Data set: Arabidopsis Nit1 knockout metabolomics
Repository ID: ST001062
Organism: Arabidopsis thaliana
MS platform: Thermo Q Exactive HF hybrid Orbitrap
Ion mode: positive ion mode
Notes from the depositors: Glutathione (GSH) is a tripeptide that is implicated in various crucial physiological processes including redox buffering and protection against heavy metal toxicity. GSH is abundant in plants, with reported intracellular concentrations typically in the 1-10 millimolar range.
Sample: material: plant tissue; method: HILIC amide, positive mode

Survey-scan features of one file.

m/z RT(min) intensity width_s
465.2641 4.72 9.6e5 5
88.0758 4.74 3.8e6 10
487.2117 4.74 1.2e6 4
308.1319 4.75 1.3e6 6
99.0442 4.75 4.2e6 7
306.1009 4.75 3.2e6 9
399.2169 4.75 1.8e6 3
343.2960 4.75 1.6e6 3
286.1287 4.75 1.4e6 8
344.1918 4.75 1.1e6 9
261.0971 4.75 9.7e5 9
142.0864 4.76 3.8e6 10
117.0909 4.76 2.1e6 5
224.0920 4.77 4.0e6 5
60.0811 4.77 1.3e6 4
538.2290 4.78 1.7e6 5
293.0992 4.78 9.9e5 5
259.0792 4.79 2.1e6 5
137.0459 4.79 1.7e6 5
200.0920 4.79 1.5e6 4
130.0500 4.80 4.0e6 90
305.1211 4.80 4.0e6 5
267.0979 4.80 3.9e6 6
366.2127 4.80 2.6e6 6
376.1008 4.80 1.4e6 4
571.2221 4.80 1.2e6 5
105.1105 4.81 3.3e6 6
570.2189 4.82 4.2e6 6
121.0860 4.82 3.3e6 5
352.1606 4.82 1.9e6 8
328.1969 4.82 1.1e6 7
92.0370 4.82 9.7e5 5
409.1474 4.83 2.7e6 5
289.1262 4.83 1.2e6 9
95.0605 4.83 1.0e6 4
425.1213 4.84 2.4e6 4
373.1286 4.85 5.9e6 5
121.0861 4.85 2.9e6 3
355.1180 4.85 1.9e6 5
350.1450 4.85 1.7e6 6
171.0653 4.85 1.3e6 6
88.0758 4.85 3.4e6 2
114.0663 4.85 1.1e6 2
433.1134 4.88 3.8e6 6
114.0663 4.88 3.4e6 2
354.1763 4.88 2.0e6 6
102.1279 4.90 7.3e6 25
88.0758 4.90 3.4e6 3
284.1707 4.91 4.7e6 8
267.1442 4.91 3.5e6 7
118.0652 4.91 2.1e6 5
176.1106 4.91 1.7e6 4
600.2294 4.91 1.4e6 7
581.1774 4.91 9.8e5 6
324.1299 4.92 1.0e6 5
192.0657 4.93 6.4e6 4
326.1239 4.93 3.7e6 4
124.1123 4.93 3.1e6 4
207.1054 4.93 2.7e6 3
146.0603 4.93 2.5e6 4
204.0877 4.93 2.5e6 4
720.5547 4.93 2.1e6 5
481.1349 4.93 1.9e6 4
207.0655 4.93 1.9e6 4
189.0947 4.93 1.5e6 4
464.1083 4.93 1.4e6 4
342.1764 4.93 1.3e6 5
92.0370 4.93 1.2e6 3
516.1805 4.93 1.2e6 5
83.0605 4.93 1.0e6 43
231.1342 4.94 2.4e6 5
156.1021 4.94 1.6e6 6
111.0918 4.94 1.1e6 52
128.1071 4.94 9.6e5 5
100.1122 4.95 1.8e6 4
88.0758 4.98 3.4e6 9
314.1812 4.98 5.4e6 6
308.1331 4.98 1.4e6 9
319.1367 4.98 1.2e6 3
135.1017 4.98 9.8e5 6
302.1238 4.99 5.6e6 7
153.1275 4.99 3.4e6 7
177.0660 4.99 1.1e6 10
86.0965 5.00 1.3e6 4
60.0810 5.00 9.9e5 3
138.1278 5.01 5.7e6 4
218.1034 5.01 5.0e6 3
478.1239 5.01 4.2e6 4
118.0652 5.01 2.2e6 15
416.4329 5.02 2.1e6 4
170.0999 5.02 1.6e6 3
495.1501 5.02 1.2e6 3
103.8155 5.02 1.1e6 4
108.1321 5.03 2.2e6 4
105.4164 5.03 1.7e6 5
102.8217 5.03 1.6e6 5
104.3992 5.03 1.2e6 4
112.0758 5.04 5.0e6 2
570.2188 5.04 3.2e6 7
526.1922 5.04 1.8e6 3
373.1286 5.05 5.9e6 4
70.0653 5.05 3.0e6 2
355.1181 5.05 1.9e6 4
116.0707 5.06 3.1e6 3
474.2338 5.06 1.8e6 4
146.9804 5.06 1.4e6 28
358.0901 5.06 3.7e6 3
364.1717 5.07 2.4e6 4
72.0809 5.07 1.6e6 4
400.2367 5.07 1.5e6 6
600.2291 5.07 1.1e6 4
639.2615 5.07 1.1e6 4
124.0871 5.07 1.0e6 26
365.1922 5.08 8.4e6 8
130.0652 5.08 3.7e6 1
280.0819 5.08 1.3e6 6
579.1713 5.10 7.3e6 5
116.0707 5.10 5.5e6 4
140.0707 5.10 5.3e6 4
175.1153 5.10 3.4e6 6
433.1133 5.10 2.3e6 5
159.0784 5.10 1.0e6 6
516.1803 5.10 9.8e5 4
117.0574 5.10 2.9e6 2
100.0758 5.11 8.6e6 12
105.1105 5.11 6.5e6 4
70.0653 5.12 5.9e6 5
176.1106 5.12 2.1e6 3
479.0793 5.13 6.7e6 5
205.0432 5.13 6.4e6 5
321.1377 5.13 5.3e6 7
140.0707 5.13 5.3e6 3
117.0574 5.13 4.7e6 3
177.0483 5.13 3.6e6 5
239.0652 5.13 3.3e6 4
513.1327 5.13 3.1e6 5
196.0462 5.13 2.5e6 5
319.1445 5.13 2.5e6 5
147.0554 5.13 2.1e6 4
158.0738 5.13 1.8e6 6
189.0482 5.13 1.7e6 4
145.0525 5.13 1.1e6 4
402.1201 5.13 1.0e6 4
162.0372 5.13 9.5e5 3
158.0875 5.14 1.5e6 7
70.0653 5.15 4.5e6 3
124.1122 5.16 3.6e6 2
204.0876 5.16 2.8e6 3
481.1347 5.16 2.6e6 2
249.1158 5.16 2.6e6 3
464.1085 5.16 1.5e6 2
353.1713 5.16 1.3e6 3
293.1169 5.17 7.1e6 4
301.1397 5.17 2.0e6 6
102.1279 5.20 4.3e6 14
88.0758 5.20 3.3e6 2
254.0848 5.21 7.4e6 3
416.1376 5.21 6.3e6 3
132.0478 5.21 5.1e6 3
506.1662 5.21 3.0e6 4
127.0390 5.21 2.3e6 2
208.0827 5.21 2.1e6 3
370.1357 5.21 1.8e6 4
284.1342 5.21 1.5e6 6
326.1238 5.21 1.1e6 4
309.1376 5.22 2.5e6 8
457.2073 5.22 2.3e6 3
520.3402 5.22 2.0e6 3
191.1432 5.22 1.9e6 3
209.1539 5.22 1.5e6 3
133.1013 5.22 1.4e6 3
525.3639 5.22 1.3e6 3
474.2338 5.22 1.2e6 2
396.2234 5.23 1.0e6 11
289.0920 5.24 7.8e6 7
213.0365 5.24 5.4e6 3
127.0391 5.24 4.4e6 6
162.0550 5.24 3.8e6 6
252.0902 5.24 2.4e6 4
73.0649 5.24 2.1e6 3
111.0441 5.24 1.8e6 6
166.0725 5.24 1.7e6 5
145.0496 5.24 1.3e6 7
85.0285 5.25 1.3e6 7
518.3246 5.25 1.2e6 3
97.0285 5.25 9.6e5 7
96.0444 5.26 2.4e6 2
177.0482 5.27 7.1e6 3
319.1444 5.27 5.4e6 2
147.0554 5.27 3.7e6 3
189.0482 5.27 3.1e6 3
99.7784 5.27 2.7e6 3
145.0524 5.27 2.7e6 2
132.0445 5.27 1.8e6 3
99.7805 5.27 1.7e6 3
162.0372 5.27 1.5e6 2
129.0573 5.27 1.4e6 2
144.0683 5.27 1.4e6 2
92.0370 5.27 1.3e6 2
155.0604 5.27 1.1e6 3
317.0263 5.27 1.0e6 3
207.0590 5.27 9.7e5 3
153.1275 5.28 7.8e6 6
558.1909 5.28 6.9e6 3
513.1329 5.28 6.7e6 3
381.1119 5.28 3.8e6 3
368.2282 5.28 3.4e6 5
118.0652 5.28 2.3e6 6
219.0589 5.28 1.7e6 3
278.0696 5.28 1.3e6 6
561.1748 5.28 1.0e6 2
448.1816 5.28 2.3e6 6
290.0954 5.28 9.6e5 6
269.1022 5.29 1.4e6 4
162.0948 5.30 7.0e6 3
324.1478 5.30 2.8e6 3
252.1089 5.30 1.1e6 3
383.2179 5.30 9.7e5 4
100.0758 5.31 8.7e6 11
96.0445 5.31 5.9e6 4
84.1260 5.31 9.8e5 2
370.1356 5.32 7.9e6 2
314.1812 5.32 2.7e6 13
66.1155 5.32 2.0e6 3
467.1191 5.32 1.4e6 2
190.0720 5.32 1.3e6 2
169.2572 5.33 7.4e6 3
287.1241 5.33 5.5e6 5
346.1501 5.33 5.0e6 4
520.3403 5.33 2.5e6 3
68.1296 5.33 1.8e6 4
170.1402 5.33 1.6e6 4
110.0965 5.33 1.1e6 2
513.1206 5.34 3.2e6 3
496.0928 5.34 1.0e6 2
496.3403 5.35 3.1e6 3
294.0975 5.35 2.0e6 4
516.1717 5.36 4.4e6 3
88.0507 5.36 1.0e6 3
88.0758 5.37 4.9e6 8
464.2132 5.37 2.7e6 3
127.0728 5.37 1.0e6 3
518.3248 5.37 1.9e6 3
298.1500 5.38 8.5e6 5
81.0449 5.38 4.5e6 2
807.3455 5.38 2.2e6 3
232.1295 5.38 2.1e6 4
303.1055 5.38 1.4e6 4
88.0758 5.39 5.8e6 4
174.1127 5.39 1.1e6 6
134.0813 5.40 7.6e6 4
252.1088 5.40 3.3e6 3
520.3405 5.40 1.5e6 2
144.0657 5.40 1.4e6 4
414.1617 5.41 1.4e6 8
310.1474 5.42 7.4e6 4
363.0689 5.42 6.0e6 6
89.5264 5.42 5.0e6 3
379.0430 5.42 4.5e6 6
496.3403 5.42 2.5e6 2
703.1486 5.42 1.6e6 5
261.1634 5.42 1.3e6 2
247.0749 5.42 1.2e6 4
531.1285 5.42 1.9e6 6
191.0486 5.43 2.1e6 8
119.0493 5.44 2.8e6 3
100.0758 5.45 7.7e6 11
89.5265 5.45 7.3e6 4
499.1054 5.45 5.4e6 3
89.5282 5.45 4.6e6 3
85.1323 5.45 3.6e6 4
91.0543 5.45 3.3e6 6
225.0758 5.45 3.2e6 3
366.1778 5.45 1.9e6 7
482.0791 5.45 1.6e6 3
234.1240 5.45 1.2e6 4
175.0391 5.47 7.4e6 5
385.1245 5.47 1.3e6 6
359.9829 5.47 9.8e5 3
326.0636 5.47 9.7e5 4
356.2584 5.47 9.6e5 3
341.1632 5.48 8.6e6 4
399.1402 5.48 8.3e6 5
147.0442 5.48 6.5e6 4
340.0791 5.48 4.6e6 6
307.1766 5.48 3.5e6 3
126.0663 5.48 1.8e6 4
125.0711 5.48 1.4e6 5
174.0552 5.48 1.4e6 3
120.0656 5.48 1.3e6 4
460.1453 5.48 1.2e6 3
89.7772 5.48 1.2e6 4
90.0915 5.48 7.9e6 6
253.1284 5.48 6.9e6 6
133.0608 5.49 1.7e6 4
163.0602 5.49 9.6e5 4
287.1239 5.50 6.0e6 4
344.1165 5.50 5.6e6 2
70.0652 5.50 3.9e6 3
283.1584 5.50 2.4e6 4
145.0496 5.50 2.2e6 5
191.1432 5.50 2.0e6 6
85.0285 5.50 1.5e6 4
156.1132 5.50 1.4e6 5
457.2071 5.50 1.0e6 5
96.0808 5.51 7.6e6 3
146.0635 5.51 6.1e6 5
453.1033 5.51 5.0e6 3
647.2715 5.51 2.2e6 4
436.0766 5.51 2.1e6 3
229.1073 5.51 1.2e6 3
92.0370 5.51 1.1e6 5
340.1970 5.52 1.1e6 2
148.0792 5.53 4.4e6 3
610.2141 5.53 2.3e6 2
310.1321 5.53 2.0e6 2
352.1970 5.53 1.8e6 3
544.2759 5.53 1.6e6 4
407.2026 5.53 1.5e6 3
301.1585 5.54 3.4e6 5
275.1969 5.54 1.7e6 6
87.0743 5.55 3.0e6 4
74.0714 5.55 1.8e6 5
127.1231 5.55 2.9e6 7
90.5343 5.55 1.3e6 5
322.1686 5.57 4.8e6 3
89.0942 5.57 3.1e6 4
87.0751 5.57 2.9e6 4
87.8483 5.57 3.0e6 2
88.3042 5.57 2.8e6 3
534.4159 5.57 1.7e6 5
333.1295 5.58 6.6e6 4
87.8497 5.58 2.1e6 5
88.3029 5.58 2.0e6 5
235.1002 5.58 1.4e6 4
283.2385 5.58 1.3e6 6
382.1709 5.58 1.1e6 3
245.1498 5.59 2.4e6 6
587.2450 5.59 1.1e6 1
518.2069 5.60 3.2e6 3
102.1279 5.60 3.1e6 30
338.1241 5.60 1.4e6 2
571.1275 5.60 1.2e6 3
500.1765 5.60 1.1e6 2
319.1140 5.60 1.0e6 3
112.0871 5.61 4.7e6 5
320.1344 5.61 4.2e6 4
313.0323 5.61 3.7e6 2
374.0764 5.61 3.1e6 3
129.1023 5.61 2.6e6 13
212.0234 5.61 1.9e6 3
185.1651 5.61 1.5e6 4
146.9805 5.61 1.1e6 9
85.0285 5.63 1.0e6 4
287.1103 5.63 2.6e6 3
229.1073 5.63 2.3e6 4
179.0739 5.63 1.9e6 3
312.1292 5.63 1.6e6 4
379.0430 5.63 1.6e6 3
145.0497 5.63 1.5e6 4
363.0689 5.63 1.5e6 3
161.0632 5.63 1.4e6 3
310.1864 5.63 9.5e5 3
100.0758 5.64 8.4e6 6
156.1133 5.64 5.2e6 7
466.2933 5.64 4.8e6 2
219.1528 5.64 4.6e6 4
452.1302 5.64 2.8e6 3
298.1149 5.64 1.9e6 3
386.1198 5.64 1.8e6 2
386.1447 5.64 1.8e6 3
345.1297 5.64 1.7e6 3
368.1919 5.64 1.6e6 4
118.0863 5.64 1.6e6 8
556.2392 5.64 1.5e6 4
111.0919 5.64 9.5e5 7
134.1176 5.65 1.2e6 5
444.2445 5.65 1.1e6 5
268.1039 5.66 1.6e6 3
430.1568 5.66 1.2e6 4
199.1192 5.66 9.6e5 4
611.2199 5.67 1.5e6 2
224.0911 5.68 4.3e6 3
95.0241 5.68 2.3e6 4
113.0476 5.68 5.4e6 3
120.1020 5.69 2.0e6 5
132.0475 5.69 1.1e6 2
568.2506 5.70 4.8e6 2
614.2447 5.70 1.4e6 2
386.1449 5.70 1.3e6 2
306.0757 5.70 1.1e6 2
502.2649 5.70 1.0e6 2
191.1432 5.71 3.3e6 3
208.0640 5.71 2.9e6 2
439.1967 5.71 2.9e6 2
237.1124 5.71 2.4e6 3
474.2339 5.71 2.2e6 3
490.2287 5.71 2.1e6 4
163.0397 5.71 1.7e6 2
209.1539 5.71 1.6e6 5
